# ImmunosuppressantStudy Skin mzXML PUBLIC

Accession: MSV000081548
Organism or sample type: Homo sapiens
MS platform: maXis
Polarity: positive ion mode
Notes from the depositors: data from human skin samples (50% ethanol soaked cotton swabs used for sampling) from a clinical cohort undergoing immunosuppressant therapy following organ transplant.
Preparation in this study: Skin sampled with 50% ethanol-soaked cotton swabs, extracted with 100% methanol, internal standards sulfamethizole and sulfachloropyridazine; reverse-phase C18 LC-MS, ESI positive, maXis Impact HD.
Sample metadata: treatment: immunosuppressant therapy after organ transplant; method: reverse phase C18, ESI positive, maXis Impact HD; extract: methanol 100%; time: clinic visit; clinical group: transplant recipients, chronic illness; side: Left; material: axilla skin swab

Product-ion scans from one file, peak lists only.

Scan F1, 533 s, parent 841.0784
masses = [87.0435, 133.0796, 200.1227, 203.1260, 231.0760, 233.1786, 234.1771, 248.1228, 255.1540, 261.1683, 295.1682, 319.2129, 355.0699, 435.2896, 612.4074, 765.4951, 823.5511, 837.2300];
heights = [100, 24, 42, 92, 22, 58, 28, 22, 44, 44, 24, 37, 42, 28, 24, 25, 25, 22];

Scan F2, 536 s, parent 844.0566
masses = [87.0425, 145.0877, 155.0998, 203.1302, 215.1410, 233.0085, 242.8499, 244.1582, 261.1711, 310.2039, 341.1913, 417.2508, 591.3765, 593.1109, 631.4060, 765.4924, 784.6505, 844.0580];
heights = [19, 4, 5, 10, 5, 4, 5, 4, 6, 5, 8, 10, 4, 4, 5, 6, 4, 100];

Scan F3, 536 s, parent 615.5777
masses = [190.8970, 239.0816, 256.8754, 329.2491, 370.1890, 408.1109, 613.3953, 615.5796];
heights = [7, 8, 8, 9, 8, 7, 8, 100];

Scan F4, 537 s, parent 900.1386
masses = [101.0592, 117.0911, 118.0944, 118.1225, 168.0424, 175.1325, 215.1730, 233.1725, 256.2373, 273.1805, 290.9445, 291.2203, 313.1967, 317.8864, 338.9673, 563.3781, 649.0484, 719.5121];
heights = [23, 82, 23, 25, 28, 100, 28, 87, 30, 25, 25, 52, 26, 24, 24, 27, 25, 25];

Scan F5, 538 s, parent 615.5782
masses = [180.8763, 181.0799, 249.1497, 279.0873, 291.1585, 297.0909, 342.7682, 353.1925, 357.1557, 368.9536, 469.3311, 573.3629, 612.9153, 615.5780];
heights = [8, 8, 8, 7, 8, 10, 5, 8, 7, 6, 8, 6, 7, 100];

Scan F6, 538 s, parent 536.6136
masses = [107.9594, 115.0862, 132.0372, 152.0176, 162.9953, 165.1814, 185.1653, 185.8922, 205.0789, 246.9291, 281.2850, 282.2779, 283.2794, 296.2471, 299.3083, 351.1744, 367.3704, 536.6116];
heights = [10, 9, 8, 9, 8, 10, 8, 8, 9, 8, 9, 44, 16, 9, 20, 8, 9, 100];

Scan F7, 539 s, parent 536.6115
masses = [165.1277, 211.2418, 213.9809, 235.1259, 269.8205, 281.2970, 282.2776, 283.2848, 284.0832, 299.3017, 300.3054, 336.2049, 341.8921, 348.1917, 351.2678, 407.3106, 469.3140, 536.6120];
heights = [7, 6, 9, 7, 7, 12, 41, 14, 6, 7, 9, 6, 6, 7, 7, 7, 7, 100];

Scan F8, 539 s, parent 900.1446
masses = [86.9007, 117.0918, 169.0922, 175.1353, 215.1264, 233.1730, 234.1754, 235.1809, 255.1566, 291.2183, 313.1989, 331.2098, 447.2812, 563.3774, 603.4100, 621.4092, 679.4576, 721.4849];
heights = [22, 100, 23, 43, 24, 53, 38, 27, 22, 53, 38, 24, 23, 40, 27, 31, 27, 30];

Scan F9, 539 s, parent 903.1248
masses = [87.0344, 117.0899, 161.0789, 175.1320, 186.1286, 233.1734, 234.1780, 235.1626, 331.2139, 445.2808, 505.3414, 621.4099, 689.1461, 795.5265, 872.5806, 900.6199, 901.5966, 903.1241];
heights = [18, 13, 10, 13, 10, 14, 10, 11, 11, 10, 12, 11, 11, 12, 12, 18, 13, 100];

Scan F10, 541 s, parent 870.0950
masses = [87.0437, 203.1286, 204.1305, 233.1744, 261.1712, 279.1775, 283.2569, 291.2178, 341.1968, 374.2580, 417.2365, 476.2859, 533.3350, 589.3615, 591.3811, 823.5383, 867.8381, 870.0940];
heights = [100, 94, 29, 32, 41, 25, 30, 31, 34, 26, 37, 33, 39, 27, 39, 26, 26, 31];

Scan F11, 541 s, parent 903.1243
masses = [87.0420, 99.0785, 117.0920, 203.1161, 207.1032, 233.1771, 313.2057, 371.1900, 389.2463, 438.3828, 567.9702, 615.5884, 737.5043, 745.5286, 866.2900, 900.2845, 901.6119, 903.1227];
heights = [8, 9, 25, 8, 8, 23, 9, 9, 10, 9, 9, 10, 11, 10, 9, 11, 14, 100];

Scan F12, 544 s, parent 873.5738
masses = [87.0433, 89.0618, 117.0773, 157.1188, 200.1552, 203.1299, 261.1741, 262.1880, 341.1906, 359.1797, 387.1613, 597.7953, 659.7669, 790.7817, 821.5256, 862.1794, 871.6061, 873.5824];
heights = [17, 9, 8, 10, 9, 14, 9, 11, 13, 9, 9, 11, 8, 9, 8, 8, 23, 100];

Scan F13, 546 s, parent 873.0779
masses = [87.0427, 117.0946, 149.0976, 245.1082, 284.7046, 329.1006, 329.1873, 341.1892, 366.1044, 400.2345, 439.8305, 490.7620, 525.8489, 573.3931, 591.3804, 673.2988, 769.4570, 873.0757];
heights = [27, 9, 10, 10, 9, 9, 9, 12, 9, 11, 11, 9, 11, 9, 13, 10, 12, 100];

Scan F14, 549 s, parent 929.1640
masses = [115.0585, 117.0904, 170.0283, 175.1300, 176.1360, 233.1758, 243.1138, 244.1645, 255.1594, 283.2616, 291.2141, 331.2050, 355.0785, 415.8257, 435.2942, 487.2611, 546.3714, 776.0947];
heights = [20, 100, 29, 79, 22, 82, 21, 24, 26, 21, 29, 26, 24, 22, 22, 24, 25, 24];

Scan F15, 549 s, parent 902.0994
masses = [87.0455, 145.0839, 175.1337, 200.1198, 226.9662, 233.1758, 258.1686, 261.1703, 319.2134, 359.2059, 399.2287, 417.2471, 650.4117, 823.5397, 899.1131, 899.6224, 900.1259, 902.0981];
heights = [6, 6, 6, 6, 6, 6, 6, 8, 10, 6, 10, 10, 7, 6, 10, 18, 9, 100];

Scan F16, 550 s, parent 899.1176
masses = [87.0427, 88.0442, 117.0891, 173.1088, 200.1234, 203.1278, 229.1457, 233.1750, 261.1711, 313.1992, 319.2129, 341.1975, 399.2323, 475.2860, 823.5142, 832.5233, 896.6210, 899.1263];
heights = [100, 28, 36, 20, 26, 74, 23, 31, 34, 24, 31, 20, 23, 37, 22, 22, 31, 40];

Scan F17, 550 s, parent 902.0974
masses = [87.0428, 145.0879, 203.1284, 258.1656, 261.1690, 283.2614, 377.2557, 417.2408, 488.3295, 495.8438, 573.3593, 574.3653, 591.3536, 649.4252, 879.0796, 899.1313, 899.6147, 902.0971];
heights = [21, 8, 22, 10, 6, 8, 6, 7, 6, 5, 5, 6, 6, 5, 5, 8, 10, 100];

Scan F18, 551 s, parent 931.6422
masses = [99.0790, 115.0769, 117.0898, 203.1215, 233.1760, 291.2174, 295.8919, 313.2097, 389.2547, 447.2928, 545.3683, 621.4215, 854.5942, 857.5425, 929.1732, 929.6664, 929.7164, 931.6423];
heights = [14, 8, 10, 18, 17, 11, 10, 9, 10, 10, 8, 9, 8, 8, 14, 9, 8, 100];

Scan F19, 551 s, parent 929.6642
masses = [99.0802, 115.1118, 117.0911, 123.1199, 145.1099, 158.1027, 175.1327, 186.1203, 203.1264, 233.1770, 261.2150, 283.9791, 329.1112, 429.2766, 447.2971, 621.3847, 680.4534, 904.6385];
heights = [33, 37, 100, 30, 34, 35, 96, 33, 55, 54, 30, 33, 37, 37, 42, 35, 44, 33];

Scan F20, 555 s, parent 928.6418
masses = [80.9504, 87.0451, 104.0093, 125.0120, 156.9979, 173.1219, 208.1073, 219.1229, 227.0524, 233.1796, 291.2207, 314.0528, 349.2663, 359.1955, 397.2256, 486.2679, 649.4239, 928.6407];
heights = [37, 100, 32, 36, 35, 33, 30, 30, 32, 34, 47, 36, 30, 32, 34, 31, 42, 43];

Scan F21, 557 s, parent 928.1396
masses = [87.0431, 117.0894, 145.0884, 203.1275, 233.1766, 234.1791, 261.1746, 287.1891, 291.2187, 309.2227, 341.2063, 371.2397, 417.2544, 531.3040, 649.3989, 708.4594, 926.1548, 928.1435];
heights = [100, 39, 43, 59, 56, 34, 40, 76, 30, 39, 31, 34, 52, 32, 31, 37, 44, 57];

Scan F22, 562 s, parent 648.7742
masses = [176.1390, 255.9216, 295.8929, 317.8744, 342.2195, 349.1729, 365.2470, 387.2411, 409.7676, 429.2754, 443.2947, 449.2981, 504.3224, 508.3284, 611.8699, 621.4154, 644.3077, 648.7718];
heights = [12, 14, 13, 28, 12, 14, 12, 12, 14, 14, 11, 11, 11, 11, 12, 13, 16, 100];

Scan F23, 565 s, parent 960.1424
masses = [87.0416, 97.0243, 200.1197, 203.1273, 261.1830, 287.1897, 313.1959, 371.2357, 399.2378, 417.2461, 418.2466, 435.7886, 487.3302, 545.3800, 823.5441, 957.6542, 958.1643, 960.1399];
heights = [13, 9, 11, 22, 11, 9, 10, 11, 11, 15, 9, 10, 19, 11, 10, 26, 9, 100];

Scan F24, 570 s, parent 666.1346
masses = [59.0494, 117.0912, 136.0560, 175.1332, 233.1758, 234.1774, 261.1960, 295.8985, 313.1978, 341.2027, 389.2613, 429.2837, 431.0172, 459.9865, 487.3200, 488.3345, 583.3962, 663.4682];
heights = [29, 68, 29, 100, 54, 31, 30, 40, 54, 35, 42, 54, 30, 32, 50, 30, 46, 32];

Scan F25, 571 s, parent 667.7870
masses = [175.1316, 195.9684, 226.9510, 233.1758, 295.8969, 303.1648, 313.1987, 317.8805, 368.9495, 371.2365, 380.2430, 389.2519, 510.8606, 544.8461, 554.8578, 603.4100, 661.4599, 667.7854];
heights = [15, 9, 12, 19, 12, 9, 10, 12, 8, 10, 12, 13, 11, 11, 8, 12, 11, 100];

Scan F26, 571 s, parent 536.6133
masses = [86.1062, 107.9703, 132.9888, 175.1140, 190.0232, 191.0773, 195.9718, 258.0676, 263.9689, 281.0574, 282.2794, 283.2785, 293.1059, 293.8998, 295.8900, 297.9672, 311.8831, 536.6152];
heights = [7, 10, 8, 8, 7, 7, 8, 7, 6, 7, 41, 10, 7, 8, 6, 8, 7, 100];

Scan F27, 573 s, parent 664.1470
masses = [87.0417, 117.0914, 137.1171, 175.1312, 255.1579, 291.2128, 313.1937, 317.8718, 331.2079, 342.7245, 371.2559, 389.2597, 394.2452, 400.7616, 417.2554, 429.2779, 545.3736, 563.3712];
heights = [63, 58, 37, 100, 32, 32, 36, 41, 36, 33, 48, 40, 29, 29, 34, 49, 34, 30];

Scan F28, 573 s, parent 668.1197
masses = [175.1325, 190.0173, 283.2584, 317.8780, 331.2102, 351.2227, 371.2407, 390.2525, 429.2968, 445.2747, 525.3552, 554.3642, 563.3767, 632.9345, 639.6053, 646.9442, 665.5539, 668.1205];
heights = [20, 15, 28, 19, 19, 18, 28, 18, 23, 17, 17, 28, 20, 16, 16, 17, 18, 100];

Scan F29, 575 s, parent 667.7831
masses = [117.0929, 145.0809, 175.1281, 233.1705, 295.8947, 303.9498, 313.1600, 313.1969, 342.2193, 380.2425, 386.9608, 389.2487, 495.2446, 505.3172, 603.4081, 649.4076, 663.2691, 667.7819];
heights = [26, 11, 14, 20, 12, 15, 11, 17, 20, 19, 11, 18, 13, 16, 13, 11, 14, 100];

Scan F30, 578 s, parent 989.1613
masses = [87.0447, 175.1331, 197.1060, 200.1242, 203.1257, 204.1332, 206.1469, 298.0183, 345.2288, 380.2761, 417.2472, 475.2867, 526.8264, 589.3651, 707.5223, 986.1947, 986.6793, 989.1608];
heights = [18, 15, 9, 9, 18, 12, 13, 10, 9, 10, 10, 18, 9, 10, 9, 23, 27, 100];

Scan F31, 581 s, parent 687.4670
masses = [152.9962, 175.1328, 195.9711, 231.0219, 233.1742, 250.0340, 295.8897, 380.2611, 389.2545, 446.1599, 503.3124, 554.3653, 661.4523, 667.4472, 670.9606, 684.4319, 685.4320, 687.4711];
heights = [10, 10, 13, 10, 20, 10, 15, 11, 13, 11, 14, 10, 10, 10, 19, 10, 35, 100];

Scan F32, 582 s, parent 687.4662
masses = [118.0965, 157.1229, 175.1331, 219.0640, 265.1435, 291.2038, 389.2443, 409.7659, 425.2199, 447.2826, 563.3795, 568.3730, 574.8912, 651.3843, 673.3658, 685.4358, 685.5963, 687.4702];
heights = [18, 15, 32, 15, 15, 22, 29, 17, 17, 18, 22, 25, 16, 21, 15, 49, 27, 100];

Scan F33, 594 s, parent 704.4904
masses = [117.0658, 117.0927, 175.1332, 209.0653, 233.0179, 233.1775, 295.8979, 317.8833, 322.2047, 339.1474, 341.1922, 438.2870, 445.2686, 502.3211, 525.3518, 546.9585, 603.3997, 701.4764];
heights = [44, 70, 73, 44, 40, 59, 100, 80, 40, 42, 49, 41, 82, 41, 42, 42, 57, 43];

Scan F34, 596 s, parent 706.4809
masses = [107.9703, 115.0756, 117.0903, 175.1303, 184.8912, 221.1264, 234.1824, 255.1539, 295.8935, 313.1926, 371.2381, 380.7505, 389.2579, 429.2877, 488.3169, 617.9155, 679.4633, 706.4769];
heights = [7, 11, 16, 15, 13, 7, 8, 8, 7, 14, 8, 8, 13, 11, 8, 7, 10, 100];
